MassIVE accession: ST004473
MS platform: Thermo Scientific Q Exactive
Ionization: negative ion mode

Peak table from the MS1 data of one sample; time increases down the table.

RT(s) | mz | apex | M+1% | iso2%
151 | 504.308 | 1.1e5 | - | -
151 | 166.040 | 1.1e5 | - | -
151 | 339.327 | 1.0e5 | - | -
151 | 448.328 | 9.7e4 | - | -
151 | 396.349 | 9.3e4 | - | -
151 | 248.093 | 8.0e4 | - | -
151 | 168.981 | 7.3e4 | - | -
151 | 422.229 | 6.8e4 | - | -
151 | 173.118 | 6.6e4 | - | -
151 | 199.097 | 6.5e4 | - | -
151 | 284.115 | 6.2e4 | - | -
152 | 473.384 | 4.1e5 | 30 | -
152 | 467.244 | 3.5e5 | - | -
152 | 211.134 | 2.7e5 | - | -
152 | 501.416 | 2.6e5 | - | -
152 | 142.917 | 2.2e5 | - | -
152 | 140.919 | 1.9e5 | - | -
152 | 539.252 | 1.5e5 | - | -
152 | 613.541 | 1.4e5 | - | -
152 | 225.025 | 1.2e5 | - | -
152 | 374.015 | 1.0e5 | - | -
152 | 315.075 | 1.0e5 | - | -
152 | 524.270 | 9.9e4 | - | -
152 | 104.458 | 5.7e4 | - | -
152 | 252.884 | 1.9e5 | - | -
152 | 215.119 | 1.8e5 | - | -
152 | 148.952 | 1.6e5 | - | -
152 | 218.896 | 1.4e5 | - | -
152 | 136.991 | 1.2e5 | - | -
152 | 421.309 | 1.2e5 | - | -
152 | 113.061 | 1.1e5 | - | -
152 | 133.992 | 1.1e5 | - | -
152 | 122.022 | 1.1e5 | - | -
152 | 515.431 | 7.6e4 | - | -
153 | 404.302 | 3.9e5 | 20 | -
153 | 208.935 | 2.0e5 | - | -
153 | 436.245 | 1.9e5 | - | -
153 | 184.823 | 1.5e5 | - | -
153 | 180.827 | 1.4e5 | - | -
153 | 459.333 | 1.3e5 | - | -
153 | 489.170 | 1.3e5 | - | -
153 | 169.124 | 6.9e4 | - | -
153 | 431.337 | 3.0e5 | - | -
153 | 715.609 | 2.6e5 | 63 | -
153 | 182.825 | 2.4e5 | - | -
153 | 457.226 | 2.0e5 | - | -
153 | 747.599 | 1.7e5 | - | -
154 | 99.007 | 3.5e5 | - | -
154 | 669.163 | 2.0e5 | - | -
154 | 111.020 | 1.8e5 | - | -
154 | 722.599 | 1.6e5 | - | -
154 | 410.222 | 4.3e5 | 36 | 41
154 | 666.536 | 4.3e5 | - | -
154 | 373.260 | 4.3e5 | - | -
154 | 165.894 | 3.7e5 | - | -
154 | 659.546 | 3.5e5 | 41 | -
154 | 240.059 | 2.4e5 | - | -
154 | 253.144 | 1.6e5 | - | -
154 | 180.038 | 4.4e4 | - | -
155 | 694.568 | 3.9e5 | - | -
155 | 376.271 | 3.8e5 | - | -
155 | 163.896 | 3.7e5 | - | -
155 | 100.737 | 3.6e5 | - | -
155 | 361.064 | 2.4e5 | - | -
155 | 271.228 | 2.1e5 | - | -
155 | 237.150 | 2.0e5 | - | -
155 | 249.052 | 1.6e5 | - | -
155 | 415.306 | 1.6e5 | - | -
155 | 585.510 | 1.5e5 | - | -
155 | 100.869 | 8.0e4 | - | -
155 | 144.975 | 5.8e4 | - | -
155 | 100.856 | 5.3e4 | - | -
155 | 227.165 | 5.0e4 | - | -
156 | 179.038 | 4.1e5 | - | -
156 | 269.249 | 2.3e5 | - | -
156 | 400.306 | 2.2e5 | - | -
156 | 97.450 | 1.5e5 | - | -
156 | 363.266 | 1.2e5 | - | -
156 | 92.051 | 7.1e4 | - | -
156 | 77.934 | 5.7e4 | - | -
156 | 140.986 | 5.5e4 | - | -
156 | 333.091 | 3.6e5 | - | -
156 | 78.941 | 2.0e5 | - | -
156 | 224.028 | 1.6e5 | - | -
156 | 127.076 | 1.3e5 | - | -
156 | 156.103 | 6.8e4 | - | -
156 | 95.976 | 6.1e4 | - | -
156 | 116.035 | 5.2e4 | - | -
157 | 214.108 | 4.4e5 | - | -
157 | 429.195 | 3.8e5 | - | -
157 | 496.239 | 1.3e5 | - | -
157 | 372.275 | 3.1e5 | 27 | -
157 | 192.049 | 2.9e5 | - | -
157 | 371.281 | 2.8e5 | - | -
157 | 333.229 | 2.5e5 | - | -
157 | 512.268 | 2.1e5 | - | -
157 | 164.035 | 2.0e5 | - | -
157 | 487.400 | 1.8e5 | - | -
157 | 669.539 | 1.6e5 | - | -
157 | 389.176 | 1.5e5 | - | -
157 | 361.479 | 6.4e4 | - | -
157 | 94.083 | 5.9e4 | - | -
157 | 119.976 | 4.9e4 | - | -
158 | 279.124 | 3.5e5 | 15 | -
158 | 470.243 | 2.8e5 | - | -
158 | 511.220 | 2.4e5 | - | -
158 | 298.943 | 2.2e5 | - | -
158 | 449.173 | 2.2e5 | - | -
158 | 495.121 | 1.8e5 | - | -
158 | 297.047 | 1.7e5 | - | -
158 | 493.123 | 1.5e5 | - | -
158 | 771.505 | 1.4e5 | - | -
158 | 453.204 | 1.1e5 | - | -
158 | 407.257 | 1.1e5 | - | -
158 | 163.076 | 3.9e5 | - | -
158 | 267.091 | 1.9e5 | - | -
158 | 132.045 | 1.7e5 | - | -
158 | 223.134 | 1.5e5 | - | -
158 | 293.179 | 1.5e5 | - | -
158 | 476.192 | 1.1e5 | - | -
158 | 127.004 | 1.1e5 | - | -
158 | 176.072 | 1.1e5 | - | -
158 | 138.092 | 1.0e5 | - | -
158 | 266.078 | 9.7e4 | - | -
158 | 763.522 | 8.9e4 | - | -
158 | 116.921 | 8.9e4 | - | -
158 | 177.092 | 8.8e4 | - | -
158 | 266.151 | 5.0e4 | - | -
159 | 202.051 | 4.2e5 | 15 | -
159 | 421.227 | 2.8e5 | 33 | -
159 | 461.348 | 2.6e5 | 30 | -
159 | 403.270 | 2.1e5 | - | -
159 | 743.474 | 1.6e5 | 44 | -
159 | 132.082 | 1.2e5 | - | -
159 | 185.118 | 9.6e4 | - | -
159 | 393.303 | 9.4e4 | - | -
159 | 459.333 | 9.2e4 | - | -
159 | 215.015 | 8.9e4 | - | -
159 | 168.066 | 8.8e4 | - | -
159 | 156.999 | 7.2e4 | - | -
159 | 361.042 | 5.2e4 | - | -
160 | 299.259 | 1.8e5 | - | -
160 | 145.087 | 1.4e5 | - | -
160 | 100.986 | 1.2e5 | - | -
160 | 228.205 | 1.1e5 | - | -
160 | 155.071 | 9.5e4 | - | -
160 | 122.023 | 9.4e4 | - | -
160 | 451.170 | 9.3e4 | - | -
160 | 269.212 | 8.7e4 | - | -
160 | 451.306 | 8.6e4 | - | -
160 | 471.245 | 7.9e4 | - | -
160 | 349.202 | 7.8e4 | - | -
160 | 126.031 | 6.6e4 | - | -
160 | 90.028 | 6.3e4 | - | -
160 | 311.223 | 6.1e4 | - | -
160 | 443.223 | 5.5e4 | - | -
160 | 453.222 | 5.4e4 | - | -
160 | 489.171 | 1.3e5 | - | -
160 | 191.108 | 1.2e5 | - | -
160 | 203.083 | 1.0e5 | - | -
160 | 309.101 | 9.7e4 | - | -
160 | 487.173 | 9.5e4 | - | -
160 | 149.061 | 9.0e4 | - | -
160 | 125.097 | 8.3e4 | - | -
160 | 212.129 | 7.5e4 | - | -
160 | 409.273 | 7.3e4 | - | -
160 | 353.200 | 6.2e4 | - | -
160 | 349.087 | 6.0e4 | - | -
161 | 389.041 | 4.3e5 | - | -
161 | 159.064 | 3.2e5 | - | -
161 | 98.025 | 1.5e5 | - | -
161 | 213.150 | 1.2e5 | - | -
161 | 134.025 | 9.1e4 | - | -
161 | 373.046 | 7.1e4 | - | -
161 | 224.056 | 6.8e4 | - | -
161 | 80.012 | 6.0e4 | - | -
161 | 192.030 | 5.6e4 | - | -
161 | 159.103 | 5.4e4 | - | -
161 | 176.984 | 5.3e4 | - | -
161 | 199.007 | 5.2e4 | - | -
161 | 445.199 | 2.9e5 | 30 | -
161 | 200.093 | 1.9e5 | - | -
161 | 144.111 | 1.1e5 | - | -
161 | 127.040 | 1.1e5 | - | -
161 | 373.296 | 1.0e5 | - | -
161 | 166.014 | 1.0e5 | - | -
161 | 363.267 | 8.8e4 | - | -
161 | 199.134 | 7.6e4 | - | -
161 | 99.045 | 7.3e4 | - | -
161 | 385.178 | 7.2e4 | - | -
161 | 351.218 | 7.1e4 | - | -
161 | 298.156 | 6.0e4 | - | -
161 | 132.923 | 5.8e4 | - | -
161 | 105.046 | 5.8e4 | - | -
161 | 512.222 | 5.6e4 | - | -
161 | 142.051 | 5.4e4 | - | -
161 | 455.219 | 5.1e4 | - | -
161 | 279.233 | 4.7e4 | - | -
161 | 404.274 | 4.5e4 | - | -
162 | 142.917 | 3.3e5 | - | -
162 | 151.040 | 2.1e5 | - | -
162 | 131.071 | 1.7e5 | - | -
162 | 100.934 | 1.3e5 | - | -
162 | 165.056 | 1.0e5 | - | -
162 | 133.992 | 9.6e4 | - | -
162 | 114.936 | 9.0e4 | - | -
162 | 196.073 | 9.0e4 | - | -
162 | 418.602 | 8.9e4 | - | -
162 | 80.940 | 8.1e4 | - | -
162 | 99.926 | 6.7e4 | - | -
162 | 448.174 | 6.3e4 | - | -
162 | 151.061 | 6.0e4 | - | -
162 | 239.129 | 5.9e4 | - | -
162 | 210.931 | 5.8e4 | - | -
162 | 279.164 | 5.2e4 | - | -
162 | 180.030 | 5.2e4 | - | -
162 | 215.092 | 4.9e4 | - | -
162 | 118.918 | 4.6e4 | - | -
162 | 467.102 | 4.2e4 | - | -
162 | 199.098 | 4.2e4 | - | -
162 | 160.954 | 4.0e4 | - | -
162 | 140.919 | 3.3e5 | - | -
162 | 130.944 | 1.8e5 | - | -
162 | 225.062 | 1.7e5 | - | -
162 | 146.061 | 1.6e5 | - | -
162 | 105.979 | 8.2e4 | - | -
162 | 181.018 | 8.0e4 | - | -
162 | 685.543 | 7.8e4 | - | -
162 | 196.025 | 7.6e4 | - | -
162 | 213.052 | 7.5e4 | - | -
162 | 149.009 | 7.3e4 | - | -
162 | 283.418 | 7.3e4 | - | -
162 | 120.020 | 6.9e4 | - | -
162 | 181.992 | 6.1e4 | - | -
162 | 232.979 | 6.1e4 | - | -
162 | 171.066 | 5.9e4 | - | -
162 | 217.042 | 5.5e4 | - | -
162 | 201.067 | 5.4e4 | - | -
162 | 396.348 | 5.0e4 | - | -
162 | 131.036 | 5.0e4 | - | -
162 | 313.239 | 4.7e4 | - | -
162 | 97.029 | 4.0e4 | - | -
162 | 236.953 | 3.9e4 | - | -
163 | 142.087 | 4.5e5 | - | -
163 | 165.041 | 3.9e5 | - | -
163 | 218.046 | 1.7e5 | - | -
163 | 208.935 | 1.5e5 | - | -
163 | 98.949 | 1.4e5 | - | -
163 | 137.024 | 9.9e4 | - | -
163 | 213.015 | 8.9e4 | - | -
163 | 94.951 | 6.7e4 | - | -
163 | 117.929 | 6.3e4 | - | -
163 | 102.028 | 4.9e4 | - | -
163 | 489.343 | 4.8e4 | - | -
163 | 174.955 | 3.9e4 | - | -
164 | 174.056 | 3.8e5 | 12 | -
164 | 182.046 | 2.6e5 | - | -
164 | 131.071 | 1.8e5 | - | -
164 | 130.066 | 1.8e5 | - | -
164 | 187.097 | 1.6e5 | - | -
164 | 107.050 | 1.2e5 | - | -
164 | 196.994 | 1.2e5 | - | -
164 | 405.286 | 7.4e4 | - | -
164 | 138.056 | 7.0e4 | - | -
164 | 95.010 | 6.2e4 | - | -
164 | 101.981 | 5.6e4 | - | -
164 | 80.965 | 4.6e4 | - | -
164 | 491.359 | 4.0e5 | 29 | -
164 | 395.244 | 1.9e5 | 28 | -
164 | 185.082 | 7.9e4 | - | -
164 | 181.009 | 7.9e4 | - | -
164 | 91.030 | 7.6e4 | - | -
164 | 117.056 | 7.1e4 | - | -
164 | 461.312 | 5.8e4 | - | -
164 | 285.207 | 5.3e4 | - | -
164 | 157.050 | 4.8e4 | - | -
164 | 144.066 | 4.6e4 | - | -
164 | 90.010 | 4.0e4 | - | -
164 | 99.020 | 4.0e4 | - | -
164 | 299.075 | 3.9e4 | - | -
165 | 183.066 | 5.4e4 | - | -
165 | 154.014 | 1.8e5 | - | -
165 | 108.022 | 1.2e5 | - | -
165 | 336.899 | 8.5e4 | - | -
165 | 167.035 | 5.5e4 | - | -
165 | 120.045 | 4.0e4 | - | -
166 | 195.033 | 9.9e4 | - | -
166 | 136.048 | 7.8e4 | - | -
166 | 78.941 | 6.4e4 | - | -
166 | 84.009 | 6.3e4 | - | -
166 | 466.302 | 5.4e4 | - | -
166 | 173.957 | 4.4e4 | - | -
167 | 217.062 | 9.4e4 | - | -
167 | 417.045 | 7.4e4 | - | -
168 | 121.072 | 9.3e4 | - | -
168 | 116.051 | 9.2e4 | - | -
168 | 120.986 | 7.0e4 | - | -
168 | 136.016 | 5.6e4 | - | -
168 | 277.156 | 1.1e5 | - | -
168 | 120.987 | 7.5e4 | - | -
168 | 178.844 | 4.6e4 | - | -
169 | 235.954 | 1.9e5 | - | -
169 | 165.019 | 7.8e4 | - | -
169 | 512.268 | 5.0e4 | - | -
169 | 514.284 | 2.6e5 | 30 | -
169 | 107.036 | 7.9e4 | - | -
169 | 132.057 | 7.1e4 | - | -
169 | 134.036 | 4.6e4 | - | -
169 | 909.549 | 4.1e4 | 69 | -
170 | 90.019 | 1.9e5 | - | -
170 | 857.518 | 1.0e5 | 59 | -
170 | 128.072 | 7.4e4 | - | -
170 | 155.083 | 6.7e4 | - | -
170 | 139.007 | 6.4e4 | - | -
170 | 883.534 | 5.1e4 | - | -
171 | 401.041 | 4.2e4 | - | -
171 | 404.016 | 3.9e4 | - | -
172 | 87.009 | 2.7e5 | - | -
172 | 180.842 | 5.0e4 | - | -
172 | 209.045 | 2.1e5 | 9 | -
172 | 454.188 | 7.4e4 | - | -
172 | 425.276 | 6.0e4 | - | -
172 | 361.182 | 6.0e4 | - | -
172 | 80.940 | 4.7e4 | - | -
172 | 78.941 | 4.1e4 | - | -
172 | 339.927 | 4.0e4 | - | -
173 | 254.882 | 1.6e5 | - | -
173 | 252.884 | 1.5e5 | - | -
173 | 451.214 | 8.6e4 | - | -
173 | 473.117 | 3.9e4 | - | -
174 | 138.875 | 1.2e5 | - | -
174 | 158.126 | 6.3e4 | - | -
174 | 427.169 | 1.2e5 | - | -
174 | 251.013 | 6.2e4 | - | -
175 | 309.102 | 7.3e4 | - | -
175 | 243.171 | 6.3e4 | - | -
175 | 134.844 | 3.9e4 | - | -
176 | 766.540 | 4.4e5 | 47 | 12
176 | 762.509 | 3.2e5 | 45 | 24
176 | 258.921 | 1.8e5 | - | -
176 | 248.080 | 1.5e5 | 30 | -
176 | 790.539 | 1.2e5 | 59 | 96
176 | 327.077 | 8.9e4 | - | -
176 | 206.082 | 8.7e4 | - | -
176 | 192.067 | 6.3e4 | - | -
176 | 164.072 | 5.5e4 | - | -
176 | 278.975 | 4.4e4 | - | -
176 | 367.234 | 4.2e4 | - | -
176 | 197.958 | 3.8e4 | - | -
176 | 330.919 | 3.2e5 | 20 | 39
176 | 738.508 | 2.0e5 | 55 | -
176 | 70.946 | 1.9e5 | - | -
176 | 72.943 | 1.5e5 | - | -
176 | 142.973 | 1.5e5 | - | -
176 | 195.976 | 1.4e5 | - | -
176 | 198.954 | 1.4e5 | - | -
176 | 140.976 | 1.3e5 | - | -
176 | 193.979 | 1.2e5 | - | -
176 | 252.942 | 7.0e4 | - | -
176 | 183.041 | 5.3e4 | - | -
176 | 257.925 | 5.2e4 | - | -
176 | 97.965 | 5.0e4 | - | -
176 | 111.009 | 3.9e4 | - | -
177 | 138.876 | 1.4e5 | - | -
177 | 242.176 | 1.3e5 | - | -
177 | 108.902 | 1.0e5 | - | -
177 | 171.056 | 1.0e5 | - | -
177 | 276.932 | 9.2e4 | - | -
177 | 329.923 | 8.3e4 | - | -
177 | 128.999 | 8.1e4 | - | -
177 | 92.025 | 7.6e4 | - | -
177 | 130.996 | 6.0e4 | - | -
177 | 110.899 | 6.0e4 | - | -
177 | 132.954 | 5.3e4 | - | -
177 | 176.046 | 4.2e4 | - | -
177 | 329.234 | 4.0e4 | - | -
177 | 135.895 | 4.0e5 | 6 | 31
177 | 71.014 | 3.1e5 | - | -
177 | 96.922 | 2.7e5 | - | -
177 | 816.532 | 2.2e5 | 43 | 29
177 | 173.004 | 1.8e5 | - | -
177 | 844.563 | 1.8e5 | 46 | 28
177 | 840.532 | 1.3e5 | 45 | -
177 | 276.978 | 1.1e5 | - | -
177 | 313.094 | 1.0e5 | - | -
177 | 446.106 | 8.6e4 | - | -
177 | 94.030 | 6.7e4 | - | -
177 | 300.968 | 6.0e4 | - | -
177 | 820.563 | 5.4e4 | - | -
177 | 158.082 | 5.2e4 | - | -
177 | 178.051 | 5.2e4 | - | -
177 | 868.564 | 5.0e4 | 40 | -
177 | 714.508 | 5.0e4 | - | -
177 | 892.607 | 5.0e4 | - | -
177 | 239.033 | 4.4e4 | - | -
177 | 221.053 | 4.0e4 | - | -
177 | 794.528 | 3.9e4 | - | -
178 | 98.967 | 3.6e5 | - | -
178 | 840.576 | 2.4e5 | 52 | 11
178 | 312.909 | 2.2e5 | 24 | 48
